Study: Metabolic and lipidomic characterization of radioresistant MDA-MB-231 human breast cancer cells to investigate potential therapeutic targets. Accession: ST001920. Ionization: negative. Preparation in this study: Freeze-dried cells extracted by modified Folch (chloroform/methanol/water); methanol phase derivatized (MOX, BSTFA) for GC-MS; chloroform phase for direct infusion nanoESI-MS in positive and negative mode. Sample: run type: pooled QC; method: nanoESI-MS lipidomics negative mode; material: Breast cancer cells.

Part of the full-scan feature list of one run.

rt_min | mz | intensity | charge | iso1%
0.14 | 574.1 | 1.7e3 | - | -
0.14 | 510.9 | 4.4e3 | - | -
0.14 | 615.1 | 3.7e3 | - | -
0.14 | 618.0 | 3.5e3 | - | -
0.14 | 508.6 | 2.7e3 | - | -
0.14 | 913.6 | 2.2e3 | - | -
0.14 | 617.7 | 2.2e3 | - | -
0.14 | 1034.2 | 2.1e3 | - | -
0.14 | 812.4 | 2.1e3 | - | -
0.14 | 620.2 | 1.9e3 | - | -
0.14 | 511.1 | 4.7e3 | - | -
0.14 | 596.6 | 3.9e3 | - | -
0.14 | 594.7 | 3.8e3 | - | -
0.14 | 833.6 | 3.1e3 | - | -
0.14 | 844.4 | 3.0e3 | - | -
0.14 | 617.3 | 2.7e3 | - | -
0.14 | 837.6 | 2.4e3 | - | -
0.14 | 622.1 | 2.2e3 | - | -
0.14 | 757.2 | 1.9e3 | - | -
0.14 | 650.4 | 1.9e3 | - | -
0.14 | 541.3 | 1.8e3 | - | -
0.14 | 774.8 | 1.7e3 | - | -
0.14 | 717.5 | 1.6e3 | - | -
0.15 | 579.5 | 2.4e3 | - | -
0.15 | 865.4 | 1.9e3 | - | -
0.15 | 654.0 | 1.9e3 | - | -
0.15 | 1090.7 | 1.9e3 | - | -
0.15 | 814.5 | 1.8e3 | - | -
0.15 | 538.4 | 4.5e3 | - | -
0.15 | 833.5 | 3.5e3 | - | -
0.15 | 581.0 | 3.5e3 | - | -
0.15 | 578.8 | 3.0e3 | - | -
0.15 | 816.4 | 2.8e3 | - | -
0.15 | 811.2 | 2.5e3 | - | -
0.15 | 626.5 | 2.4e3 | - | -
0.15 | 656.1 | 2.0e3 | - | -
0.15 | 636.7 | 1.8e3 | - | -
0.15 | 815.7 | 1.6e3 | - | -
0.15 | 762.3 | 3.1e3 | - | -
0.15 | 817.9 | 2.9e3 | - | -
